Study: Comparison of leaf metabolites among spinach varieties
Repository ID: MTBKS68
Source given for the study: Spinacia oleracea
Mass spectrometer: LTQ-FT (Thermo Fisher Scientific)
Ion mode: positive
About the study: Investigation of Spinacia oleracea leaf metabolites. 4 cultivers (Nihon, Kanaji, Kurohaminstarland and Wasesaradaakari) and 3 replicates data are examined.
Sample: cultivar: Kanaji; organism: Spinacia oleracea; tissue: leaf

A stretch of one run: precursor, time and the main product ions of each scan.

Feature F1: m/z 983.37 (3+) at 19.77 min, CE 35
  654.24|170
  821.37|196
  891.26|205
  897.12|509
  906.01|275
  928.10|363
  940.81|185
  942.91|247
  946.27|509
  952.00|875
  958.15|469
  959.55|214
  962.03|409
  965.40|999
  966.40|200
  967.90|225
  1065.10|155
  1136.28|299
  1138.58|167
  1271.80|155
  1290.18|162
  1306.40|162

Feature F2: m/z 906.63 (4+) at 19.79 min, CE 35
  869.91|110
  874.11|108
  878.33|103
  890.93|125
  893.27|92
  1073.03|115
  1082.78|410
  1088.65|364
  1089.39|101
  1092.18|100
  1106.94|121
  1111.31|107
  1115.81|647
  1121.76|999
  1126.46|188
  1132.28|148
  1147.67|120
  1153.54|183
  1154.21|95
  1159.59|280
  1164.97|174
  1170.75|352

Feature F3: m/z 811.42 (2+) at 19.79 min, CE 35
  666.41|123
  680.18|404
  680.89|159
  722.77|85
  736.89|999
  788.52|164
  793.24|53
  793.87|49
  995.47|47
  1065.65|47
  1066.55|57
  1164.51|67
  1165.55|160
  1166.53|43
  1222.58|56

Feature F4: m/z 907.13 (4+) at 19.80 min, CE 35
  841.93|88
  874.13|66
  878.72|126
  891.21|71
  1040.40|55
  1045.67|86
  1073.78|72
  1076.91|57
  1083.38|271
  1089.25|379
  1110.27|90
  1115.14|61
  1116.36|473
  1121.59|116
  1122.25|999
  1126.82|68
  1127.43|69
  1132.93|100
  1148.29|101
  1160.22|134
  1165.46|91
  1171.19|267

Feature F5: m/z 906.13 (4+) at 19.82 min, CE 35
  851.17|67
  878.59|80
  890.66|114
  1005.38|74
  1073.13|84
  1076.25|94
  1082.56|102
  1083.22|90
  1088.91|535
  1104.30|69
  1109.98|94
  1110.96|90
  1115.83|548
  1121.66|999
  1126.63|152
  1132.23|94
  1132.87|103
  1158.76|112
  1160.04|303
  1164.83|85
  1165.91|66
  1170.82|345

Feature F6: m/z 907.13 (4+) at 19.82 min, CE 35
  841.84|101
  874.14|71
  1072.76|59
  1077.12|105
  1082.86|120
  1083.73|169
  1089.04|407
  1092.77|60
  1111.73|56
  1116.20|355
  1117.06|55
  1120.63|62
  1122.19|999
  1127.54|56
  1132.83|133
  1154.26|71
  1157.53|62
  1159.73|114
  1165.22|247
  1170.58|88
  1171.32|161
  1525.52|82

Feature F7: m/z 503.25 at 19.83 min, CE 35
  191.29|95
  209.23|96
  345.20|170
  347.19|264
  351.02|187
  353.84|174
  363.12|141
  407.11|236
  413.09|320
  414.43|97
  422.31|999
  431.30|122
  433.88|111
  437.11|186
  443.76|102
  445.30|182
  447.23|96
  453.96|131
  480.75|109
  485.06|676
  494.24|144
  503.37|119

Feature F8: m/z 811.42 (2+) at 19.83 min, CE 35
  666.54|174
  679.87|213
  680.50|585
  722.94|156
  736.76|999
  737.45|261
  788.43|236
  793.32|46
  794.12|82
  802.12|43
  995.48|55
  1065.61|53
  1066.57|57
  1164.49|81
  1165.50|198
  1166.55|54
  1222.49|85

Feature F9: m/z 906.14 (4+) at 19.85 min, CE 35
  869.53|61
  878.40|98
  1040.14|52
  1048.05|56
  1072.89|77
  1076.78|63
  1082.69|219
  1088.74|349
  1092.22|55
  1109.74|127
  1115.60|309
  1116.23|141
  1121.69|999
  1126.58|93
  1132.21|136
  1153.69|105
  1159.09|76
  1160.02|187
  1164.80|193
  1169.54|46
  1170.76|182
  1525.27|60

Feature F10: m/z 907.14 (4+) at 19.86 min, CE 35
  874.46|55
  878.67|82
  891.18|62
  893.50|49
  1040.43|59
  1083.00|238
  1084.02|42
  1089.00|369
  1110.09|69
  1111.84|42
  1115.51|90
  1116.22|307
  1120.82|76
  1122.04|999
  1127.18|90
  1132.78|99
  1153.58|54
  1154.34|60
  1159.00|46
  1160.05|185
  1165.12|132
  1171.05|236

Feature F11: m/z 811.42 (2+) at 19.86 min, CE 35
  666.25|158
  679.80|118
  680.47|604
  722.91|188
  736.76|999
  737.43|290
  788.45|251
  793.51|111
  995.46|50
  1065.44|51
  1066.48|68
  1164.45|76
  1165.47|168
  1166.60|54
  1221.58|41
  1222.52|82

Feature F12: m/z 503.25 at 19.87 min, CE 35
  246.35|460
  248.11|260
  260.67|190
  326.50|218
  347.35|588
  353.92|260
  373.65|219
  406.35|357
  416.88|286
  421.40|318
  422.38|731
  426.63|394
  432.17|284
  436.00|563
  436.89|598
  455.12|229
  456.28|282
  485.11|999
  486.70|245
  487.82|190
  493.68|217
  495.74|320
